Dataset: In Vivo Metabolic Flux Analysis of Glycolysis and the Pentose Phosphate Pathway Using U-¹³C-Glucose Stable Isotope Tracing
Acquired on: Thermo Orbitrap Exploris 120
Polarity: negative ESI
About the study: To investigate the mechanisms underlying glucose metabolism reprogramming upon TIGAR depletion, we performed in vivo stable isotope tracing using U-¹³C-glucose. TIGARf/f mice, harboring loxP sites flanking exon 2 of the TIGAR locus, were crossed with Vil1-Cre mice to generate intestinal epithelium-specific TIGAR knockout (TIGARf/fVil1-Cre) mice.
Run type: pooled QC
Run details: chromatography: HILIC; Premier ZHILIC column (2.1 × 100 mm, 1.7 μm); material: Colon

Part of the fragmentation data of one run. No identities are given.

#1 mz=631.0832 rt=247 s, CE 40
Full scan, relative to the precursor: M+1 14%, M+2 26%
|| Peak m/z || Relative ||
|| 124.0073 || 11 ||
|| 201.0712 || 40 ||
|| 202.0788 || 100 ||
|| 203.0872 || 88 ||

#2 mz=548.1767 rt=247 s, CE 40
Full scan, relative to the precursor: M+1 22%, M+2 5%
|| Peak m/z || Relative ||
|| 124.0074 || 30 ||
|| 201.0240 || 5 ||
|| 201.0714 || 36 ||
|| 202.0788 || 100 ||
|| 202.1034 || 5 ||
|| 203.0871 || 91 ||

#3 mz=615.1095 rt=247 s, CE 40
|| Peak m/z || Relative ||
|| 124.0076 || 8 ||
|| 201.0266 || 5 ||
|| 201.0719 || 36 ||
|| 202.0788 || 100 ||
|| 203.0871 || 90 ||
|| 206.0098 || 5 ||

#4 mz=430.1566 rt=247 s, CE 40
|| Peak m/z || Relative ||
|| 59.0140 || 5 ||
|| 201.0712 || 42 ||
|| 202.0788 || 100 ||
|| 203.0867 || 100 ||

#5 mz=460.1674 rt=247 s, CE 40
|| Peak m/z || Relative ||
|| 118.0512 || 7 ||
|| 176.0444 || 4 ||
|| 201.0714 || 42 ||
|| 202.0788 || 100 ||
|| 203.0871 || 90 ||

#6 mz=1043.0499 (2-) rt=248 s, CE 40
|| Peak m/z || Relative ||
|| 59.0139 || 28 ||
|| 141.0170 || 100 ||
|| 202.0788 || 10 ||
|| 203.0871 || 9 ||
|| 223.0201 || 15 ||
|| 305.0233 || 16 ||
|| 387.0264 || 25 ||
|| 469.0293 || 17 ||
|| 551.0330 || 11 ||

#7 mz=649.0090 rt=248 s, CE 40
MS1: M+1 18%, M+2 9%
|| Peak m/z || Relative ||
|| 59.0139 || 73 ||
|| 141.0170 || 100 ||
|| 201.0716 || 10 ||
|| 202.0788 || 31 ||
|| 203.0870 || 24 ||
|| 223.0202 || 19 ||
|| 305.0237 || 25 ||
|| 387.0254 || 4 ||

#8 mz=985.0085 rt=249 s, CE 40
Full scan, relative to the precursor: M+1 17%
|| Peak m/z || Relative ||
|| 59.0139 || 30 ||
|| 141.0170 || 57 ||
|| 164.9785 || 4 ||
|| 201.0715 || 13 ||
|| 202.0788 || 39 ||
|| 203.0868 || 37 ||
|| 246.9813 || 100 ||
|| 328.9846 || 53 ||
|| 410.9876 || 41 ||
|| 492.9900 || 31 ||
|| 574.9939 || 28 ||
|| 656.9980 || 11 ||

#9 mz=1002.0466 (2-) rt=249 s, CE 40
|| Peak m/z || Relative ||
|| 59.0139 || 39 ||
|| 141.0171 || 100 ||
|| 201.0720 || 16 ||
|| 202.0788 || 48 ||
|| 203.0867 || 42 ||
|| 223.0202 || 14 ||
|| 305.0227 || 19 ||
|| 387.0266 || 15 ||
|| 469.0284 || 11 ||
|| 551.0366 || 7 ||

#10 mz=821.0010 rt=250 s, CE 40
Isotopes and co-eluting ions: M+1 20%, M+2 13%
|| Peak m/z || Relative ||
|| 59.0139 || 36 ||
|| 141.0170 || 63 ||
|| 164.9785 || 4 ||
|| 201.0717 || 16 ||
|| 202.0788 || 38 ||
|| 203.0868 || 38 ||
|| 246.9814 || 100 ||
|| 328.9846 || 43 ||
|| 410.9877 || 68 ||
|| 492.9905 || 21 ||
|| 574.9931 || 5 ||

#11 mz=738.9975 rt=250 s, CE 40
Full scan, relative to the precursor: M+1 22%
|| Peak m/z || Relative ||
|| 59.0139 || 43 ||
|| 141.0170 || 60 ||
|| 201.0716 || 15 ||
|| 202.0788 || 44 ||
|| 203.0867 || 46 ||
|| 246.9814 || 100 ||
|| 328.9847 || 51 ||
|| 410.9875 || 64 ||
|| 492.9915 || 10 ||

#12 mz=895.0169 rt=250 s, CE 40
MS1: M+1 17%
|| Peak m/z || Relative ||
|| 59.0139 || 56 ||
|| 141.0169 || 100 ||
|| 201.0716 || 30 ||
|| 202.0788 || 66 ||
|| 203.0869 || 60 ||
|| 223.0200 || 17 ||
|| 305.0239 || 35 ||
|| 387.0270 || 27 ||
|| 469.0306 || 7 ||

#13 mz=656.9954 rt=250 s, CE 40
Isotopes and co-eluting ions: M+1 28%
|| Peak m/z || Relative ||
|| 59.0139 || 64 ||
|| 141.0170 || 69 ||
|| 182.9896 || 5 ||
|| 201.0714 || 28 ||
|| 202.0788 || 64 ||
|| 203.0869 || 56 ||
|| 246.9815 || 100 ||
|| 328.9847 || 79 ||
|| 410.9874 || 43 ||

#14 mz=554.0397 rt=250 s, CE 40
|| Peak m/z || Relative ||
|| 59.0138 || 55 ||
|| 60.0174 || 11 ||
|| 61.0183 || 7 ||
|| 141.0172 || 50 ||
|| 142.0209 || 23 ||
|| 143.0215 || 17 ||
|| 144.0244 || 7 ||
|| 201.0713 || 37 ||
|| 202.0788 || 100 ||
|| 203.0868 || 85 ||
|| 224.0244 || 4 ||

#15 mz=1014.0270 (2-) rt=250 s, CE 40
|| Peak m/z || Relative ||
|| 59.0138 || 23 ||
|| 141.0169 || 46 ||
|| 201.0717 || 34 ||
|| 202.0788 || 100 ||
|| 203.0869 || 85 ||
|| 223.0199 || 6 ||
|| 246.9811 || 25 ||
|| 305.0233 || 9 ||
|| 328.9867 || 14 ||
|| 387.0271 || 4 ||
|| 410.9893 || 11 ||
|| 739.0062 || 4 ||

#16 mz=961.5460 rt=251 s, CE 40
|| Peak m/z || Relative ||
|| 59.0139 || 44 ||
|| 141.0171 || 100 ||
|| 142.0209 || 4 ||
|| 201.0714 || 9 ||
|| 202.0788 || 26 ||
|| 203.0868 || 23 ||
|| 223.0202 || 12 ||
|| 305.0233 || 24 ||
|| 387.0266 || 27 ||
|| 469.0291 || 12 ||

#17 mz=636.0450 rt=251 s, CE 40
|| Peak m/z || Relative ||
|| 59.0140 || 58 ||
|| 60.0174 || 8 ||
|| 61.0184 || 7 ||
|| 141.0170 || 62 ||
|| 142.0206 || 18 ||
|| 143.0218 || 21 ||
|| 143.9914 || 5 ||
|| 144.0248 || 5 ||
|| 201.0718 || 43 ||
|| 202.0788 || 100 ||
|| 203.0869 || 97 ||
|| 223.0206 || 7 ||
|| 224.0246 || 6 ||
|| 225.0242 || 5 ||
|| 305.0230 || 6 ||
|| 306.0280 || 7 ||
|| 307.0276 || 7 ||
|| 308.0315 || 4 ||

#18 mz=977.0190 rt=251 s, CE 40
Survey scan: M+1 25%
|| Peak m/z || Relative ||
|| 59.0139 || 47 ||
|| 141.0170 || 100 ||
|| 201.0715 || 33 ||
|| 202.0788 || 80 ||
|| 203.0869 || 78 ||
|| 223.0203 || 10 ||
|| 305.0244 || 21 ||
|| 387.0258 || 30 ||
|| 469.0273 || 10 ||

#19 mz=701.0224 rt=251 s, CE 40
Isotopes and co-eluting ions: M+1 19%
|| Peak m/z || Relative ||
|| 59.0139 || 47 ||
|| 127.0015 || 35 ||
|| 141.0170 || 66 ||
|| 201.0714 || 36 ||
|| 202.0788 || 100 ||
|| 203.0870 || 88 ||
|| 209.0061 || 7 ||
|| 223.0206 || 10 ||
|| 291.0084 || 17 ||
|| 305.0225 || 15 ||
|| 373.0118 || 6 ||

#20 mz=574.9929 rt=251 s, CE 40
|| Peak m/z || Relative ||
|| 59.0139 || 59 ||
|| 141.0170 || 56 ||
|| 201.0717 || 40 ||
|| 202.0788 || 100 ||
|| 203.0868 || 88 ||
|| 246.9814 || 83 ||
|| 328.9847 || 78 ||
|| 410.9874 || 11 ||

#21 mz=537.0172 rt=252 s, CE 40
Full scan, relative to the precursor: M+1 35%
|| Peak m/z || Relative ||
|| 59.0139 || 44 ||
|| 127.0017 || 32 ||
|| 141.0170 || 46 ||
|| 201.0716 || 37 ||
|| 202.0788 || 100 ||
|| 203.0869 || 94 ||
|| 209.0050 || 7 ||
|| 223.0210 || 5 ||
|| 291.0091 || 7 ||

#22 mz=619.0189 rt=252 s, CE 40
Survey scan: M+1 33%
|| Peak m/z || Relative ||
|| 59.0139 || 40 ||
|| 127.0012 || 25 ||
|| 141.0170 || 47 ||
|| 201.0717 || 38 ||
|| 202.0788 || 100 ||
|| 203.0870 || 84 ||
|| 209.0044 || 7 ||
|| 223.0210 || 8 ||
|| 291.0074 || 11 ||
|| 305.0245 || 8 ||

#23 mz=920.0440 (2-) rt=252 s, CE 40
|| Peak m/z || Relative ||
|| 59.0141 || 11 ||
|| 141.0173 || 22 ||
|| 201.0719 || 34 ||
|| 202.0788 || 100 ||
|| 203.0870 || 92 ||
|| 305.0230 || 4 ||
|| 387.0274 || 5 ||

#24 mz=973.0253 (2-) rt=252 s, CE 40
|| Peak m/z || Relative ||
|| 59.0139 || 20 ||
|| 141.0170 || 36 ||
|| 201.0719 || 37 ||
|| 202.0788 || 100 ||
|| 203.0868 || 88 ||
|| 246.9814 || 17 ||
|| 305.0233 || 7 ||
|| 328.9840 || 13 ||
|| 410.9883 || 5 ||

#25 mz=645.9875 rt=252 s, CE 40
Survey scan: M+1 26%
|| Peak m/z || Relative ||
|| 59.0139 || 56 ||
|| 141.0170 || 26 ||
|| 191.9837 || 6 ||
|| 201.0712 || 36 ||
|| 202.0788 || 100 ||
|| 203.0869 || 91 ||
|| 223.0211 || 4 ||
|| 235.9734 || 37 ||
|| 317.9758 || 13 ||
|| 399.9825 || 6 ||

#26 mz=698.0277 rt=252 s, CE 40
|| Peak m/z || Relative ||
|| 59.0138 || 13 ||
|| 124.0082 || 60 ||
|| 141.0169 || 15 ||
|| 201.0722 || 35 ||
|| 202.0788 || 100 ||
|| 203.0868 || 85 ||
|| 206.0108 || 27 ||
|| 288.0138 || 8 ||
|| 370.0171 || 9 ||

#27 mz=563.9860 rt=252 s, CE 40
|| Peak m/z || Relative ||
|| 59.0139 || 85 ||
|| 141.0170 || 45 ||
|| 191.9845 || 8 ||
|| 201.0712 || 36 ||
|| 202.0788 || 100 ||
|| 203.0869 || 85 ||
|| 235.9740 || 65 ||
|| 317.9785 || 17 ||

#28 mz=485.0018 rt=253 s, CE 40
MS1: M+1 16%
|| Peak m/z || Relative ||
|| 59.0139 || 93 ||
|| 141.0170 || 100 ||
|| 201.0495 || 5 ||
|| 201.0714 || 36 ||
|| 202.0788 || 93 ||
|| 203.0868 || 76 ||
|| 223.0199 || 11 ||

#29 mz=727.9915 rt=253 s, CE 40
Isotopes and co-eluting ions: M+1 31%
|| Peak m/z || Relative ||
|| 59.0139 || 55 ||
|| 141.0171 || 34 ||
|| 191.9846 || 6 ||
|| 201.0713 || 47 ||
|| 202.0788 || 100 ||
|| 203.0872 || 87 ||
|| 235.9733 || 33 ||
|| 317.9781 || 16 ||
|| 399.9811 || 14 ||
|| 481.9778 || 5 ||

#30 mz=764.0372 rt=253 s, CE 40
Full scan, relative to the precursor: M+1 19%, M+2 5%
|| Peak m/z || Relative ||
|| 59.0139 || 64 ||
|| 63.9625 || 7 ||
|| 108.0126 || 34 ||
|| 141.0170 || 100 ||
|| 145.9664 || 4 ||
|| 190.0156 || 22 ||
|| 201.0716 || 10 ||
|| 202.0788 || 30 ||
|| 203.0869 || 26 ||
|| 223.0199 || 17 ||
|| 272.0190 || 8 ||
|| 305.0232 || 25 ||
|| 354.0225 || 12 ||
|| 387.0252 || 8 ||

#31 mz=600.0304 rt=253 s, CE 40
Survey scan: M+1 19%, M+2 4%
|| Peak m/z || Relative ||
|| 59.0139 || 73 ||
|| 63.9625 || 17 ||
|| 64.9705 || 4 ||
|| 108.0125 || 56 ||
|| 141.0170 || 100 ||
|| 145.9661 || 6 ||
|| 190.0157 || 40 ||
|| 201.0711 || 10 ||
|| 202.0788 || 28 ||
|| 203.0870 || 28 ||
|| 223.0201 || 17 ||
|| 272.0191 || 10 ||
|| 305.0236 || 11 ||
|| 354.0224 || 6 ||

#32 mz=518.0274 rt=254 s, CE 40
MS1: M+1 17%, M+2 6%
|| Peak m/z || Relative ||
|| 59.0139 || 84 ||
|| 63.9625 || 24 ||
|| 64.9703 || 7 ||
|| 108.0125 || 85 ||
|| 141.0170 || 100 ||
|| 145.9655 || 7 ||
|| 190.0155 || 58 ||
|| 201.0712 || 6 ||
|| 202.0788 || 16 ||
|| 203.0864 || 14 ||
|| 223.0201 || 10 ||
|| 272.0186 || 8 ||

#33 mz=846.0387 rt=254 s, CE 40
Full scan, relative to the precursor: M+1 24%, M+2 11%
|| Peak m/z || Relative ||
|| 59.0139 || 59 ||
|| 63.9625 || 7 ||
|| 108.0126 || 32 ||
|| 141.0170 || 100 ||
|| 190.0156 || 23 ||
|| 201.0721 || 6 ||
|| 202.0788 || 18 ||
|| 203.0871 || 17 ||
|| 223.0201 || 14 ||
|| 272.0188 || 5 ||
|| 305.0233 || 30 ||
|| 354.0219 || 14 ||
|| 387.0264 || 16 ||
|| 436.0248 || 6 ||

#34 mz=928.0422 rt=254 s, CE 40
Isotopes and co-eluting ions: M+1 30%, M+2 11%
|| Peak m/z || Relative ||
|| 59.0139 || 60 ||
|| 63.9624 || 6 ||
|| 108.0126 || 28 ||
|| 141.0170 || 100 ||
|| 190.0156 || 19 ||
|| 201.0715 || 11 ||
|| 202.0788 || 24 ||
|| 203.0867 || 24 ||
|| 223.0205 || 14 ||
|| 272.0194 || 6 ||
|| 305.0232 || 29 ||
|| 354.0218 || 11 ||
|| 387.0259 || 22 ||
|| 436.0234 || 10 ||
|| 469.0286 || 7 ||

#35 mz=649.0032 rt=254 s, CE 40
|| Peak m/z || Relative ||
|| 59.0139 || 69 ||
|| 63.9624 || 17 ||
|| 64.9703 || 5 ||
|| 108.0126 || 69 ||
|| 141.0170 || 100 ||
|| 145.9653 || 5 ||
|| 190.0156 || 45 ||
|| 201.0715 || 7 ||
|| 202.0788 || 22 ||
|| 203.0869 || 18 ||
|| 223.0199 || 14 ||
|| 239.0143 || 6 ||
|| 272.0186 || 9 ||
|| 305.0232 || 15 ||
|| 354.0221 || 6 ||

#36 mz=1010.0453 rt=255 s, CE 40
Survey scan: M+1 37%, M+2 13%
|| Peak m/z || Relative ||
|| 59.0138 || 48 ||
|| 108.0124 || 24 ||
|| 141.0169 || 100 ||
|| 190.0157 || 14 ||
|| 201.0708 || 12 ||
|| 202.0788 || 36 ||
|| 203.0866 || 34 ||
|| 223.0204 || 11 ||
|| 305.0228 || 29 ||
|| 354.0222 || 7 ||
|| 387.0261 || 23 ||
|| 436.0254 || 8 ||
|| 469.0315 || 10 ||
|| 518.0292 || 5 ||

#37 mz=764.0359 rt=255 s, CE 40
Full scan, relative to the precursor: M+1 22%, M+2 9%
|| Peak m/z || Relative ||
|| 59.0139 || 65 ||
|| 60.0175 || 8 ||
|| 63.9625 || 8 ||
|| 108.0126 || 45 ||
|| 141.0170 || 100 ||
|| 142.0207 || 26 ||
|| 190.0158 || 21 ||
|| 191.0188 || 8 ||
|| 201.0718 || 19 ||
|| 202.0788 || 44 ||
|| 203.0869 || 45 ||
|| 223.0204 || 17 ||
|| 224.0241 || 6 ||
|| 272.0193 || 5 ||
|| 305.0230 || 21 ||
|| 306.0269 || 12 ||
|| 354.0221 || 9 ||
|| 355.0256 || 6 ||

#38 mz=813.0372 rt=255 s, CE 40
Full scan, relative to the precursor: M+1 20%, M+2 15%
|| Peak m/z || Relative ||
|| 59.0139 || 71 ||
|| 63.9625 || 16 ||
|| 64.9704 || 4 ||
|| 108.0126 || 70 ||
|| 141.0171 || 100 ||
|| 145.9655 || 6 ||
|| 190.0157 || 44 ||
|| 201.0716 || 10 ||
|| 202.0788 || 29 ||
|| 203.0870 || 27 ||
|| 223.0203 || 16 ||
|| 239.0154 || 4 ||
|| 272.0189 || 15 ||
|| 305.0238 || 26 ||
|| 354.0223 || 17 ||
|| 387.0257 || 12 ||
|| 436.0263 || 7 ||

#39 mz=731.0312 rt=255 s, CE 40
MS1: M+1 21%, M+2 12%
|| Peak m/z || Relative ||
|| 59.0139 || 67 ||
|| 63.9625 || 15 ||
|| 64.9703 || 5 ||
|| 108.0126 || 67 ||
|| 141.0170 || 100 ||
|| 145.9661 || 5 ||
|| 190.0156 || 47 ||
|| 201.0718 || 9 ||
|| 202.0788 || 25 ||
|| 203.0868 || 22 ||
|| 223.0202 || 18 ||
|| 239.0148 || 4 ||
|| 272.0194 || 10 ||
|| 305.0233 || 25 ||
|| 354.0216 || 12 ||
|| 387.0278 || 6 ||

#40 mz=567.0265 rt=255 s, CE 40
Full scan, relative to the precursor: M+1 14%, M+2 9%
|| Peak m/z || Relative ||
|| 59.0139 || 69 ||
|| 63.9625 || 32 ||
|| 64.9703 || 8 ||
|| 108.0126 || 100 ||
|| 141.0171 || 94 ||
|| 145.9656 || 8 ||
|| 190.0157 || 65 ||
|| 201.0710 || 12 ||
|| 202.0788 || 35 ||
|| 203.0872 || 30 ||
|| 223.0202 || 11 ||
|| 239.0137 || 10 ||
|| 272.0193 || 8 ||
|| 305.0240 || 8 ||

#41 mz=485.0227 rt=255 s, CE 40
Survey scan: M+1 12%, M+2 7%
|| Peak m/z || Relative ||
|| 59.0139 || 46 ||
|| 63.9625 || 36 ||
|| 64.9703 || 10 ||
|| 108.0126 || 100 ||
|| 141.0172 || 48 ||
|| 145.9657 || 8 ||
|| 190.0158 || 56 ||
|| 201.0717 || 10 ||
|| 202.0788 || 33 ||
|| 203.0871 || 30 ||
|| 239.0144 || 14 ||

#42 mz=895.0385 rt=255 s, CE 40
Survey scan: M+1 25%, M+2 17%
|| Peak m/z || Relative ||
|| 59.0139 || 58 ||
|| 63.9627 || 11 ||
|| 108.0126 || 44 ||
|| 141.0171 || 100 ||
|| 190.0154 || 29 ||
|| 201.0719 || 23 ||
|| 202.0788 || 52 ||
|| 203.0869 || 55 ||
|| 223.0200 || 13 ||
|| 272.0191 || 8 ||
|| 305.0233 || 27 ||
|| 354.0221 || 16 ||
|| 387.0273 || 17 ||
|| 436.0258 || 10 ||

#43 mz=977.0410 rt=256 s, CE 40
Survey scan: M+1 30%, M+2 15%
|| Peak m/z || Relative ||
|| 59.0139 || 46 ||
|| 63.9624 || 5 ||
|| 108.0124 || 26 ||
|| 141.0170 || 83 ||
|| 190.0157 || 22 ||
|| 201.0714 || 43 ||
|| 202.0788 || 97 ||
|| 202.1028 || 5 ||
|| 203.0868 || 100 ||
|| 223.0213 || 13 ||
|| 305.0226 || 17 ||
|| 354.0222 || 10 ||
|| 387.0263 || 21 ||
|| 436.0265 || 7 ||
|| 469.0295 || 6 ||

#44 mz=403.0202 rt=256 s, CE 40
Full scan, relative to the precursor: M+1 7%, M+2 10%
|| Peak m/z || Relative ||
|| 59.0138 || 56 ||
|| 63.9624 || 53 ||
|| 64.9701 || 12 ||
|| 108.0125 || 100 ||
|| 141.0169 || 52 ||
|| 145.9657 || 8 ||
|| 190.0155 || 36 ||
|| 194.9643 || 5 ||
|| 201.0718 || 29 ||
|| 202.0788 || 77 ||
|| 203.0870 || 65 ||
|| 239.0149 || 13 ||

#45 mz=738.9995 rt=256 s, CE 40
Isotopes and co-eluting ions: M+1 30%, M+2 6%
|| Peak m/z || Relative ||
|| 59.0139 || 43 ||
|| 141.0171 || 59 ||
|| 201.0715 || 37 ||
|| 202.0788 || 100 ||
|| 203.0867 || 81 ||
|| 246.9814 || 93 ||
|| 328.9843 || 44 ||
|| 410.9875 || 58 ||
|| 492.9912 || 6 ||

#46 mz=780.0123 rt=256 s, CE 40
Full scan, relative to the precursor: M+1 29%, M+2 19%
|| Peak m/z || Relative ||
|| 59.0139 || 56 ||
|| 63.9626 || 13 ||
|| 108.0124 || 52 ||
|| 124.0075 || 12 ||
|| 141.0171 || 84 ||
|| 190.0157 || 38 ||
|| 201.0717 || 40 ||
|| 202.0788 || 100 ||
|| 203.0865 || 95 ||
|| 206.0109 || 9 ||
|| 223.0193 || 17 ||
|| 239.0134 || 4 ||
|| 272.0182 || 9 ||
|| 288.0116 || 4 ||
|| 305.0229 || 21 ||
|| 354.0237 || 14 ||
|| 387.0275 || 9 ||
|| 606.7655 || 4 ||

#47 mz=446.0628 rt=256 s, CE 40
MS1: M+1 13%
|| Peak m/z || Relative ||
|| 59.0139 || 63 ||
|| 118.0510 || 4 ||
|| 141.0173 || 5 ||
|| 201.0257 || 100 ||
|| 201.0723 || 21 ||
|| 202.0788 || 57 ||
|| 203.0869 || 52 ||
|| 283.0287 || 15 ||

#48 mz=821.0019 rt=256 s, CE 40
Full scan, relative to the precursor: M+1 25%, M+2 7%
|| Peak m/z || Relative ||
|| 59.0139 || 38 ||
|| 141.0170 || 55 ||
|| 201.0712 || 42 ||
|| 202.0788 || 100 ||
|| 203.0865 || 92 ||
|| 246.9814 || 87 ||
|| 328.9846 || 37 ||
|| 410.9881 || 55 ||
|| 492.9932 || 18 ||
|| 574.9939 || 10 ||

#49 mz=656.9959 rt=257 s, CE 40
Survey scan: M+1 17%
|| Peak m/z || Relative ||
|| 59.0139 || 54 ||
|| 141.0170 || 69 ||
|| 182.9890 || 4 ||
|| 201.0719 || 38 ||
|| 202.0788 || 100 ||
|| 203.0868 || 90 ||
|| 246.9814 || 95 ||
|| 328.9850 || 68 ||
|| 329.0309 || 5 ||
|| 410.9884 || 36 ||

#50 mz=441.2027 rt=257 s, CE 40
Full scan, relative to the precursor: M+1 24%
|| Peak m/z || Relative ||
|| 59.0138 || 6 ||
|| 201.0268 || 5 ||
|| 201.0717 || 30 ||
|| 202.0788 || 100 ||
|| 203.0869 || 85 ||
|| 254.1554 || 6 ||
|| 294.1510 || 5 ||
|| 333.1759 || 4 ||
|| 384.1329 || 5 ||
|| 441.2025 || 92 ||

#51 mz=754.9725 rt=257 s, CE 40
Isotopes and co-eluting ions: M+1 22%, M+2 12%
|| Peak m/z || Relative ||
|| 59.0139 || 29 ||
|| 141.0172 || 28 ||
|| 201.0714 || 38 ||
|| 202.0788 || 100 ||
|| 203.0867 || 80 ||
|| 246.9814 || 49 ||
|| 328.9838 || 25 ||
|| 410.9881 || 30 ||

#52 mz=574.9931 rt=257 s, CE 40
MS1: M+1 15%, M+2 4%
|| Peak m/z || Relative ||
|| 59.0138 || 39 ||
|| 141.0171 || 37 ||
|| 201.0264 || 5 ||
|| 201.0715 || 38 ||
|| 202.0788 || 100 ||
|| 203.0864 || 91 ||
|| 246.9810 || 45 ||
|| 328.9851 || 43 ||
|| 329.0312 || 5 ||
|| 410.9861 || 7 ||

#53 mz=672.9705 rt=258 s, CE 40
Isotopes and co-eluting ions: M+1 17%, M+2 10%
|| Peak m/z || Relative ||
|| 59.0139 || 28 ||
|| 141.0168 || 37 ||
|| 201.0244 || 4 ||
|| 201.0718 || 38 ||
|| 202.0788 || 100 ||
|| 203.0871 || 93 ||
|| 246.9813 || 41 ||
|| 328.9848 || 32 ||
|| 410.9873 || 23 ||

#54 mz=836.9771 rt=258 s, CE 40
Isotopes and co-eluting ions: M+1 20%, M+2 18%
|| Peak m/z || Relative ||
|| 59.0138 || 18 ||
|| 141.0173 || 27 ||
|| 201.0713 || 35 ||
|| 202.0788 || 100 ||
|| 203.0868 || 89 ||
|| 246.9818 || 42 ||
|| 328.9836 || 19 ||
|| 410.9876 || 25 ||
|| 492.9936 || 8 ||

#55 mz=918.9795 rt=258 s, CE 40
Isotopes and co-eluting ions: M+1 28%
|| Peak m/z || Relative ||
|| 59.0139 || 18 ||
|| 141.0171 || 20 ||
|| 201.0714 || 44 ||
|| 202.0788 || 100 ||
|| 203.0867 || 91 ||
|| 246.9812 || 30 ||
|| 328.9839 || 12 ||
|| 410.9868 || 14 ||
|| 492.9909 || 6 ||
|| 574.9929 || 6 ||

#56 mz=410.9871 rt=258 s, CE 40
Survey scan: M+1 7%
|| Peak m/z || Relative ||
|| 59.0139 || 36 ||
|| 141.0170 || 23 ||
|| 201.0716 || 39 ||
|| 202.0788 || 100 ||
|| 203.0867 || 87 ||
|| 246.9816 || 28 ||
|| 328.9851 || 5 ||

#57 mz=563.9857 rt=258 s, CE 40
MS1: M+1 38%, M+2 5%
|| Peak m/z || Relative ||
|| 59.0139 || 22 ||
|| 141.0170 || 8 ||
|| 201.0718 || 35 ||
|| 202.0788 || 100 ||
|| 203.0866 || 82 ||
|| 235.9744 || 15 ||
|| 317.9771 || 5 ||

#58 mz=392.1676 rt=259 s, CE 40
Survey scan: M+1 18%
|| Peak m/z || Relative ||
|| 59.0140 || 4 ||
|| 171.0780 || 8 ||
|| 201.0712 || 37 ||
|| 202.0788 || 100 ||
|| 203.0871 || 92 ||

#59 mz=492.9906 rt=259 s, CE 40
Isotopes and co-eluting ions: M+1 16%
|| Peak m/z || Relative ||
|| 59.0139 || 11 ||
|| 141.0167 || 10 ||
|| 201.0268 || 4 ||
|| 201.0716 || 40 ||
|| 202.0788 || 100 ||
|| 203.0869 || 81 ||
|| 246.9814 || 14 ||
|| 328.9842 || 9 ||

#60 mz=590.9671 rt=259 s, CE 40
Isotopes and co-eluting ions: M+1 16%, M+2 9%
|| Peak m/z || Relative ||
|| 59.0139 || 18 ||
|| 141.0171 || 15 ||
|| 201.0262 || 5 ||
|| 201.0715 || 43 ||
|| 202.0788 || 100 ||
|| 203.0870 || 96 ||
|| 246.9817 || 13 ||
|| 328.9842 || 15 ||

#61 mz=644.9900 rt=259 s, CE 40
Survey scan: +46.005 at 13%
|| Peak m/z || Relative ||
|| 59.0139 || 11 ||
|| 201.0251 || 5 ||
|| 201.0715 || 43 ||
|| 202.0788 || 100 ||
|| 203.0871 || 84 ||
|| 235.9737 || 7 ||

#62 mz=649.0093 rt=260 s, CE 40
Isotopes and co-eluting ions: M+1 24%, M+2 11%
|| Peak m/z || Relative ||
|| 59.0139 || 18 ||
|| 141.0170 || 23 ||
|| 201.0266 || 6 ||
|| 201.0714 || 34 ||
|| 202.0788 || 100 ||
|| 203.0871 || 86 ||
|| 223.0197 || 4 ||

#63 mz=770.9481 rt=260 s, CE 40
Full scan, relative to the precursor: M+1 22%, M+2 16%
|| Peak m/z || Relative ||
|| 59.0140 || 8 ||
|| 141.0174 || 9 ||
|| 201.0713 || 37 ||
|| 202.0788 || 100 ||
|| 203.0869 || 95 ||
|| 246.9810 || 10 ||
|| 328.9850 || 7 ||

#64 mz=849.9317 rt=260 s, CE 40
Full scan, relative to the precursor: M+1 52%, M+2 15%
|| Peak m/z || Relative ||
|| 59.0140 || 4 ||
|| 151.9532 || 6 ||
|| 177.9325 || 5 ||
|| 201.0280 || 6 ||
|| 201.0715 || 37 ||
|| 202.0788 || 99 ||
|| 203.0868 || 100 ||
|| 341.9383 || 5 ||

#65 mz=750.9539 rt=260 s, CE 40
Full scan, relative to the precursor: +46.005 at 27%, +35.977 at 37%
|| Peak m/z || Relative ||
|| 151.9527 || 7 ||
|| 201.0715 || 40 ||
|| 202.0788 || 100 ||
|| 203.0869 || 93 ||
|| 341.9402 || 5 ||

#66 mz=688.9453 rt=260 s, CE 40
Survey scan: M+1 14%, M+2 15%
|| Peak m/z || Relative ||
|| 59.0139 || 10 ||
|| 141.0177 || 10 ||
|| 201.0268 || 5 ||
|| 201.0720 || 35 ||
|| 202.0788 || 100 ||
|| 203.0869 || 98 ||
|| 246.9818 || 8 ||
|| 328.9830 || 5 ||

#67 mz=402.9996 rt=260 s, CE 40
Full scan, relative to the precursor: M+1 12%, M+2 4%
|| Peak m/z || Relative ||
|| 59.0139 || 19 ||
|| 141.0170 || 14 ||
|| 201.0261 || 5 ||
|| 201.0716 || 38 ||
|| 202.0788 || 100 ||
|| 203.0868 || 93 ||

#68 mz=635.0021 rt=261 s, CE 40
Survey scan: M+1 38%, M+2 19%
|| Peak m/z || Relative ||
|| 117.0042 || 14 ||
|| 199.0080 || 6 ||
|| 201.0714 || 39 ||
|| 202.0788 || 100 ||
|| 203.0871 || 79 ||
|| 306.9922 || 6 ||

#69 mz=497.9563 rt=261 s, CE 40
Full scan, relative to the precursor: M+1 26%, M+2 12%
|| Peak m/z || Relative ||
|| 59.0139 || 19 ||
|| 141.0174 || 6 ||
|| 201.0266 || 4 ||
|| 201.0713 || 38 ||
|| 202.0788 || 100 ||
|| 203.0869 || 94 ||
|| 235.9746 || 11 ||

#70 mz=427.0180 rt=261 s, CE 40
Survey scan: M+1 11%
|| Peak m/z || Relative ||
|| 59.0139 || 21 ||
|| 141.0166 || 15 ||
|| 201.0717 || 43 ||
|| 202.0788 || 100 ||
|| 203.0872 || 96 ||
|| 246.9831 || 7 ||

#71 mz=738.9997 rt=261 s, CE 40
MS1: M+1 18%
|| Peak m/z || Relative ||
|| 59.0138 || 13 ||
|| 141.0173 || 10 ||
|| 201.0255 || 5 ||
|| 201.0710 || 38 ||
|| 202.0788 || 100 ||
|| 203.0866 || 79 ||
|| 246.9819 || 12 ||
|| 328.9848 || 9 ||
|| 410.9863 || 7 ||

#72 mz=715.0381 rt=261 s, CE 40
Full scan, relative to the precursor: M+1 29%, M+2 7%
|| Peak m/z || Relative ||
|| 59.0141 || 11 ||
|| 141.0170 || 15 ||
|| 201.0250 || 4 ||
|| 201.0712 || 31 ||
|| 202.0788 || 100 ||
|| 203.0867 || 77 ||
|| 305.0234 || 7 ||

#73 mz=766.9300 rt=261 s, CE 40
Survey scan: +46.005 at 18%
|| Peak m/z || Relative ||
|| 59.0141 || 5 ||
|| 151.9525 || 7 ||
|| 177.9323 || 6 ||
|| 201.0248 || 5 ||
|| 201.0717 || 43 ||
|| 202.0788 || 100 ||
|| 203.0871 || 94 ||
|| 341.9386 || 7 ||

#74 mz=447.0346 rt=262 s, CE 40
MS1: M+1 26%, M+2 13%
|| Peak m/z || Relative ||
|| 59.0138 || 36 ||
|| 201.0257 || 62 ||
|| 201.0715 || 35 ||
|| 202.0788 || 100 ||
|| 203.0867 || 81 ||
|| 283.0304 || 10 ||
